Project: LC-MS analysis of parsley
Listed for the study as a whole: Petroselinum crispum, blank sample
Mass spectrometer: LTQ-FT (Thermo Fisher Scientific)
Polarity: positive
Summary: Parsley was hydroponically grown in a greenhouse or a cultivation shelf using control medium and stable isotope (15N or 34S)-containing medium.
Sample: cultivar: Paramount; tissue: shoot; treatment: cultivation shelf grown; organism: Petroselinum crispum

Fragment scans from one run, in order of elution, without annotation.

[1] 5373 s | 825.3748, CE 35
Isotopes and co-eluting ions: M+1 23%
271.1289,100
693.2875,76
807.0060,4
313.0912,2
807.8018,2
789.3646,2
402.9535,2
426.8884,1
445.2899,1
341.3794,1
295.3367,1
591.3197,1
546.3286,1
379.1890,1
675.5805,1
303.3491,1

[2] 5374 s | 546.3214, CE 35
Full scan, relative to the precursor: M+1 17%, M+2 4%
528.4805,100
485.2772,70
405.3876,39
503.3885,25
380.3766,10
527.7149,9
362.2701,4
319.2922,4
448.3104,4
486.4974,3
293.2897,2
351.3625,2
337.3234,2
374.4429,2
500.9291,2
515.1398,2
366.3684,1
364.7189,1
517.4412,1
499.7891,1

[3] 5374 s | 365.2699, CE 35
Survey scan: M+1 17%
347.3214,100
348.4064,8

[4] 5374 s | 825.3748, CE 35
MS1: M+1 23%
271.0525,100
693.3356,62
694.4029,29
272.1796,17
313.1693,5
808.4268,3
387.3857,3
807.5864,2
273.2261,2
684.4196,2
283.3367,2
783.5801,1
514.4276,1
749.7687,1
742.2144,1
675.6612,1
458.9514,1
657.5494,1

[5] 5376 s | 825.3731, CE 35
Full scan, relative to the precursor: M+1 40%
271.1176,100
693.3614,71
806.6638,4
313.1248,3
518.4547,2
403.2753,2
668.5502,2
675.5103,2
807.5085,2
527.4717,2
661.6368,2
793.7811,2
753.5929,1
729.3130,1
367.4216,1
657.6098,1
528.9116,1
569.3358,1

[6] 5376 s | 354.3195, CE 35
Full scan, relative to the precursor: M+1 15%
313.2164,100
331.0773,48
336.3158,19
295.3101,7
337.2614,1
298.2115,1
270.3192,1

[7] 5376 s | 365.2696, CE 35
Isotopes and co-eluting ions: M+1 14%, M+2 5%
347.3249,100
348.3585,8
319.4010,2

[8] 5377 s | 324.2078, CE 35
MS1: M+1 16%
268.2182,100
212.0707,3
306.2880,1

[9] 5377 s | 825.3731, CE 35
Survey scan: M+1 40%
271.1360,100
693.2834,63
694.2614,26
272.0781,19
403.1328,5
808.4328,4
379.4541,3
779.6964,2
656.9846,2
676.4656,2
472.1946,2
624.6929,2
445.3930,2
313.2336,2
697.4432,2
771.2827,1
479.3126,1
675.4744,1
700.5873,1
321.2695,1
313.8617,1
518.4462,1
536.3951,1

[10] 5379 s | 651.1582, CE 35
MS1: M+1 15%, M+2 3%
271.1382,100
519.2308,59
565.0968,9
433.2237,4
475.1633,3
501.1022,3
633.3717,3
552.6824,2
403.1686,2
632.4431,2
607.3184,2
372.3256,1

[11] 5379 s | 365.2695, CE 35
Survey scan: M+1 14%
347.2972,100
348.3129,9
319.3194,3
263.2834,1

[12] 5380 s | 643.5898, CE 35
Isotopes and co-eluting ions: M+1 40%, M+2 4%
626.4956,100
447.4193,88
609.5145,31
591.6814,19
621.0885,16
275.2050,13
577.4437,12
388.8503,12
425.4622,12
465.4311,12
608.5807,11
327.1983,11
241.2533,9
318.1733,9
291.1631,9
563.4019,8
371.0922,7
602.3965,7
325.1945,7
546.8434,6
588.5546,6
356.8334,5
373.2418,5
205.1329,5
444.3540,5
500.3774,5
343.1086,5

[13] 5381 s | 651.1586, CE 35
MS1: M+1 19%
271.1488,100
519.1596,60
565.1085,6
433.2228,5
475.2471,3
633.5849,3
632.7065,2
403.0217,1
501.2219,1
601.6155,1

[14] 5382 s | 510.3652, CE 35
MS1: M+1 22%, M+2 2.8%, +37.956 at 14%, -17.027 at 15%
492.4937,100
479.3856,44
461.3290,30
444.9208,13
346.2106,12
250.9851,11
501.2420,11
454.4936,10
464.3546,10
357.1163,9
450.4131,9
441.7160,9
397.3726,8
495.2927,8
329.8974,8
431.0372,8
493.1534,7
422.2344,6
354.3828,6
423.4430,6
494.4377,6
177.0653,6
246.1958,6
469.3066,5
203.1615,4
425.2827,4

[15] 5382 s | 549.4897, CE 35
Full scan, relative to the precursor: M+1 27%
531.2695,100
297.9291,23
503.0361,17
355.2598,16
458.4056,12
493.1756,11
507.6859,10
463.5168,10
513.5193,10
313.3118,10
480.2911,9
268.8314,8
532.4457,8
505.2874,8
521.2578,7
404.9438,7
323.2888,7
345.2096,7
498.4825,7
338.9172,6
476.3521,5
301.2614,5
485.5750,5
506.2037,5
239.2258,5
449.5177,4
494.9380,4
381.4325,4

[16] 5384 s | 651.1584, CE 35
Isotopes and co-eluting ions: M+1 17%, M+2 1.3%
271.1410,100
519.1326,64
433.0898,4
565.0988,3
475.1500,3
403.1598,2
501.1740,2
633.5511,1
591.6166,1

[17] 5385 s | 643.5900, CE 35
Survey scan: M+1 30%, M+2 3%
625.3229,100
349.1663,17
597.0515,16
529.2747,15
577.1172,14
497.9738,12
343.2429,12
505.0397,11
405.4215,10
499.4703,10
601.1455,10
615.5005,9
423.0421,9
626.4418,9
235.0479,9
519.7383,7
544.6603,7
213.0771,7
514.3310,7
511.1355,7
435.2056,7
558.5456,7
355.9623,7
458.0900,7
491.1832,7
557.8443,7
622.1630,6
543.6642,6

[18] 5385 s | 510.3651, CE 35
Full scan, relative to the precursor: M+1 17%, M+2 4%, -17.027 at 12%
479.2591,100
474.4131,25
492.3636,24
461.3662,19
451.4663,15
284.7488,13
346.1333,13
295.2593,12
429.1731,12
482.3626,11
293.3312,10
276.3024,10
489.9250,9
466.1176,9
491.7198,9
407.2861,9
355.3441,9
298.2053,9
274.2868,8
429.8509,7
495.1277,7
312.8115,6
297.1604,5
364.2671,5
363.4463,5
397.1491,4

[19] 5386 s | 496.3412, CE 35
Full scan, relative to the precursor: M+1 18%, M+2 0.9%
478.4694,100
183.9892,35

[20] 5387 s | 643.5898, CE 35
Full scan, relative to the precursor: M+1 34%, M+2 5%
625.6564,100
349.4190,19
563.2430,17
565.2141,15
612.5146,14
593.2211,14
601.6628,14
611.3045,13
577.0615,13
307.3409,13
447.3480,12
535.5199,12
279.7675,11
375.2517,11
623.1651,11
543.3250,11
607.6104,10
289.0740,9
405.1967,9
431.3458,9
626.8146,8
392.3621,8
441.6891,7
359.3008,7
301.6719,7
613.2017,7
461.3525,7
594.2183,7

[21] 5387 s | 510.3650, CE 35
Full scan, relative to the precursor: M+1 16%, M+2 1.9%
492.3593,100
479.3532,42
461.0220,26
412.3439,19
418.6785,18
451.8408,14
355.2330,14
191.0503,10
303.9380,9
294.0089,9
413.7737,9
469.4377,9
178.9689,9
369.3079,8
331.1339,7
430.9727,7
317.1498,6
314.1298,6
347.2955,6

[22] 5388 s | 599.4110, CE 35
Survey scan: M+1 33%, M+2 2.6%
507.3847,100
581.4335,96
563.4333,32
221.1683,20
383.2820,14
441.5297,9
427.1566,8
391.3076,8
501.6709,7
209.2669,6
580.1002,6
297.2332,5
512.2443,5
365.3372,5
263.2187,5
319.3674,4
553.2786,4
533.3791,4
347.3615,4
545.4028,4
293.1102,4
237.1804,4
525.3198,4
579.1243,4
493.3229,4
207.1481,3
359.4359,3
515.5659,3

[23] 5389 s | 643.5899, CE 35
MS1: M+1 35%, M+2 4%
625.4550,100
597.3589,33
394.1353,26
368.7849,20
580.6857,19
584.4770,19
571.2551,18
581.7255,14
585.7874,14
395.4018,13
569.8327,12
583.4466,11
503.6941,11
245.2193,10
400.2169,10
573.5057,10
431.6742,10
558.6252,10
510.3844,10
529.4380,9
297.3477,9
559.6572,9
356.3664,9
634.3936,8
495.4750,8
517.5212,8
555.8522,8
331.3691,8

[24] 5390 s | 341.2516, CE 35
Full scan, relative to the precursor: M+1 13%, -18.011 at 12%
323.2642,100
305.3149,4
247.2928,3
295.1738,2
313.2259,2
135.0415,2
169.0361,2
245.1520,2
312.2732,2
299.2005,2
159.0886,1
121.0157,1
186.9740,1
201.0650,1
243.1683,1
297.2768,1

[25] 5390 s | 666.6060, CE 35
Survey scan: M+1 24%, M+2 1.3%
648.4806,100
639.5369,38
625.5190,32
453.5268,28
619.9874,28
612.1945,28
387.2727,25
633.4344,24
515.1086,23
410.3829,22
623.1862,21
541.5047,19
433.3210,19
366.8989,19
506.1936,19
221.2406,19
649.7820,18
513.4019,18
401.4013,17
587.3532,15
609.6971,13
272.3404,12
349.3035,12
375.2686,12
530.0709,9
299.7122,8

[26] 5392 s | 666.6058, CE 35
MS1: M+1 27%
648.5170,100
589.4191,75
617.2057,71
647.6011,64
607.2779,34
613.6450,34
574.3696,31
622.8487,30
635.7626,30
631.6337,30
616.1691,23
653.1511,22
606.4695,22
462.4747,21
457.6840,21
532.5342,21
582.4792,20
581.4193,19
580.3002,19
465.5496,19
603.8242,18
435.1966,17
287.1724,16
495.3617,16
649.1505,16
553.3784,16
630.3829,15
366.3890,15

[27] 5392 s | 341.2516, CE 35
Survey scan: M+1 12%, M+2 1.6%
323.2464,100
305.2792,4
173.0892,3
312.8412,3
247.2442,2
121.0366,2
295.3218,2
168.9759,2
135.0052,2
281.3495,1
187.1294,1
299.3242,1
143.0617,1
211.2092,1

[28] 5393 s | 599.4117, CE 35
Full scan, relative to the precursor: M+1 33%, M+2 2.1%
507.4957,100
581.5500,85
221.1514,34
377.2728,16
391.2655,10
563.4274,8
247.1199,7
351.2970,7
580.6765,6
365.2076,6
299.2974,6
493.4148,6
525.6641,5
188.9305,5
281.1314,5
359.2761,4
557.4166,4
545.6203,4
232.9377,4
257.1576,4
441.4592,4
519.8916,4
517.3723,4
345.1129,4
343.2891,3
558.2578,3
582.3293,3
459.3177,3

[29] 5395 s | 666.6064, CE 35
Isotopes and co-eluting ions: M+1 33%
648.3976,100
617.6727,80
633.5519,34
573.6274,31
497.2269,27
387.2581,23
535.0776,21
589.4542,21
405.4107,21
401.1482,20
353.1909,20
251.0558,20
532.3048,20
276.8870,18
223.1515,18
619.9335,18
605.6967,18
517.7313,18
634.4191,17
525.4617,16
649.0345,16
462.5569,15
600.0822,13
417.3678,13
622.4407,13
640.7400,12
579.2397,10

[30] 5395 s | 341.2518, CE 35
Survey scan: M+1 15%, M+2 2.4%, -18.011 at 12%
323.2766,100
305.3160,5
135.0878,2
121.0647,2
173.0436,2
313.1934,2
223.1982,2
143.0536,1
257.1603,1
168.9734,1
243.2312,1
205.1456,1
245.0764,1

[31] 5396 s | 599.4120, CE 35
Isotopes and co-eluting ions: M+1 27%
581.4405,100
507.4290,94
221.1650,39
553.3804,12
377.2371,11
273.2613,10
299.3683,9
489.5933,9
419.4133,9
493.3513,9
563.4895,8
427.4240,8
233.1788,7
441.4494,7
391.2410,6
369.3552,5
209.0651,5
525.5283,5
405.3508,4
361.2471,4
252.9680,4
365.2510,4
289.1780,4
279.0819,4
589.9658,4
305.3719,4
331.3430,4
373.3953,4

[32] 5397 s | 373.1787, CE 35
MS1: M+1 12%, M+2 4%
355.4063,100
354.4091,72
325.8179,19
326.7702,17
345.0221,14
207.0449,9
120.9955,9
217.1484,7
257.3169,7
300.8116,6
315.1209,6
317.2472,5
235.2100,5
156.0247,5
260.9192,5
133.0824,4
231.9977,4
265.1959,4
237.1714,4
363.7056,4
297.2144,4
332.2740,3
118.8370,3
358.1594,3
203.0257,3
137.1271,3
183.0150,3
289.8652,3

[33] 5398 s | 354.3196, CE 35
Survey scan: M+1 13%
313.2856,100
331.0989,49
336.2713,12
295.3242,6
308.0477,1

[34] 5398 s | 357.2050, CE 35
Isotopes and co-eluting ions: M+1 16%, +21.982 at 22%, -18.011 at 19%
257.1863,100
339.2847,16
333.2799,4
255.1488,1
269.1061,1
232.9559,1
296.3654,1

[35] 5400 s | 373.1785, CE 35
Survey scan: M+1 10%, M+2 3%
355.2814,100
326.1570,43
121.0100,21
273.0656,17
279.2352,11
326.9685,11
316.8942,9
363.8303,8
345.1285,7
280.3518,6
263.2814,6
235.0430,5
155.1279,5
301.2547,5
343.1085,5
337.3723,5
293.9406,4
265.3186,4
323.3069,4
205.0763,4
277.3137,3
231.1482,3
345.7910,3
157.9240,3
289.1835,3
269.9383,3
157.0865,3
180.8794,3

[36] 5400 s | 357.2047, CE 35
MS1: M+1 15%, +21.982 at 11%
257.0699,100
338.3987,12
339.3963,8
315.0128,3
316.0434,2
325.3246,2

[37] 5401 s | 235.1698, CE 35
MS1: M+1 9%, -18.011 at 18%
217.1039,100
189.1640,78
175.0710,41
120.9906,26
179.0120,19
141.0625,10
125.0365,9
137.0326,9
199.1447,8
118.9419,8
165.0611,8
133.0480,8
193.1454,7
207.1930,7
107.0404,6
147.0650,6
177.1506,6
151.1298,6
161.0849,5
135.0488,4
173.1293,4
110.9623,3
149.0868,3
157.1132,3
109.0454,3
139.0277,3
92.9461,3
95.0213,2

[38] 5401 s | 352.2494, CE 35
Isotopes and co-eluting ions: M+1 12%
311.1351,100
334.3370,32
293.3617,26
253.1107,10
234.9889,9
282.2017,9
335.1696,6
195.1712,6
330.3322,6
325.2453,6
236.1790,5
242.2172,5
294.2649,4
324.3443,4
214.1462,4
182.9873,4
283.2182,3
311.7628,2

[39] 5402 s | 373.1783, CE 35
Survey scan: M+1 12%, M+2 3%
355.3139,100
354.3886,75
326.0885,38
120.9540,26
309.2318,15
327.2887,14
280.3432,13
118.9276,13
363.3034,12
272.9768,11
329.2310,11
302.2735,10
223.2556,9
116.1146,8
341.1091,7
298.2845,7
131.0421,7
299.0733,7
189.2156,7
198.8348,6
265.0119,6
344.2587,5
263.2092,5
221.0713,5
228.1168,5
331.3385,4
136.9933,4
242.2857,4

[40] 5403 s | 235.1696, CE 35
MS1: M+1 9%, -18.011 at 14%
217.1015,100
189.1383,79
175.1344,42
121.0049,27
179.0797,18
125.0323,10
140.9586,10
119.0488,9
137.0276,9
133.0110,8
165.1350,7
199.1238,7
147.0300,7
207.1438,6
161.1030,6
150.9341,6
177.1158,5
193.1253,5
135.0562,4
107.0424,4
159.0350,3
173.1008,3
94.9182,3
157.0008,2
109.0785,2
122.9222,2
110.9590,2
148.9881,2

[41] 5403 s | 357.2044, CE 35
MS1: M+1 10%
257.1553,100
338.2950,8
339.3583,6
315.3561,2
333.1725,2

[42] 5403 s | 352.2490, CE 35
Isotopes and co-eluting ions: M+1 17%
334.2777,100
311.2010,90
293.3098,28
296.1275,16
306.3509,14
294.0063,10
343.1519,9
235.0044,8
320.1421,7
287.3418,7
276.1026,7
212.1468,6
322.7828,6
146.8810,6
181.0891,5
202.2150,5

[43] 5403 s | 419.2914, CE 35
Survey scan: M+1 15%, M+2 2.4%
235.1255,100
401.0354,54
217.0372,24
318.8329,22
207.1645,14
391.0648,14
243.0297,10
361.2874,10
331.3578,10
377.1918,9
362.9744,8
375.2600,8
373.1120,7
211.0047,6
327.0779,6
295.1041,6
291.3359,5
293.0438,5
355.1461,5
136.9614,4
134.9066,4
389.2875,3
301.1418,3
337.1645,3
386.7881,3
177.0637,3
274.9465,3
322.2858,2

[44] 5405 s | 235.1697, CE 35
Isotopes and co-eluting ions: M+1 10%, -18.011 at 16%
217.1274,100
189.0984,85
175.0873,45
120.9997,28
179.0079,22
125.0147,10
136.9491,10
140.9720,9
147.1036,9
118.9883,8
132.9971,8
207.2367,7
161.0988,7
165.0411,7
151.0594,7
199.1810,6
177.1386,6
193.0990,6
106.9753,4
135.0553,4
94.9784,3
111.0189,3
149.1217,3
127.0415,3
109.1012,2
93.0202,2
173.0989,2
96.8773,2

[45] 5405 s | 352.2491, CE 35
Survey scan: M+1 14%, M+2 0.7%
334.1373,100
311.3072,99
329.0663,46
182.1727,31
301.2308,16
324.1637,16
325.0718,15
194.1602,14
304.2975,14
291.1894,14
138.0790,13
275.1354,13
235.0457,13
231.8104,12
262.1914,12
185.1601,11
256.2329,11
258.2748,10
270.2946,10
177.9702,9

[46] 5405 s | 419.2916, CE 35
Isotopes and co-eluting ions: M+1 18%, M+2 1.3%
235.1152,100
401.2366,46
189.1928,26
207.1714,24
217.1553,17
319.0294,11
348.0019,9
363.2465,8
359.2486,8
158.9573,7
239.2643,5
349.3979,4
332.7504,4
392.4659,4
378.2216,4
375.4311,4
342.2023,4
184.9723,3
402.2876,3
403.2552,3
171.1412,3
291.3590,3
351.2713,2
395.8485,2
410.0399,2
293.1661,2
237.1936,2
335.1602,2

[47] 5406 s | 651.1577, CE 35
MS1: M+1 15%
271.1644,100
519.2542,68
565.2288,6
632.8936,5
433.1038,4
475.1433,3
501.2498,2
403.1746,1

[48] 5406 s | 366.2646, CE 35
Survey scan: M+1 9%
347.3315,100
348.3549,73
235.0444,43
266.0943,36
217.0909,11
189.1242,10
248.2883,6
207.1152,6
349.3274,5
319.2471,4
323.0919,4
344.8907,3
339.2191,3
157.1150,3
223.9355,2
322.0654,2
283.1427,2
159.1357,2
340.6780,1
351.0601,1
324.2883,1
186.0739,1
306.3828,1
136.0686,1

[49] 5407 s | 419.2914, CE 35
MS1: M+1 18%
234.9400,100
401.4221,29
207.2111,15
217.0882,13
318.9167,12
189.1832,11
369.1150,8
363.3138,7
373.0511,7
284.6946,6
400.4352,5
287.0252,5
274.9366,4
388.0451,4
391.6512,3
334.2569,3
335.2562,3
351.3275,3
129.0029,3
311.2626,3
317.3480,3
157.1040,3
305.1185,3
279.2083,3
341.2828,2
291.1317,2
343.2485,2
303.1028,2

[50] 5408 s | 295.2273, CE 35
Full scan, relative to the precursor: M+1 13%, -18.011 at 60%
277.2542,100
249.2490,6
179.1001,4
259.1211,3
231.2542,2
181.1467,2
241.1695,2
139.0657,2
161.0748,1
237.1749,1
123.0533,1

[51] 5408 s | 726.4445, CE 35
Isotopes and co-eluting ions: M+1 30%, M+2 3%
529.5145,100
673.5002,22
690.8433,21
627.7101,18
525.2471,10
441.5004,10
359.3538,9
654.8607,9
716.9173,8
596.9858,8
691.4839,8
599.4570,7
571.5524,7
623.2739,6
625.7138,6
475.4886,6
535.4103,6
695.4017,6
517.3777,6
349.1460,6
708.3536,5
681.4833,5
412.8805,5
271.1017,5
707.5301,5
711.6349,5
375.2701,5
481.6822,5
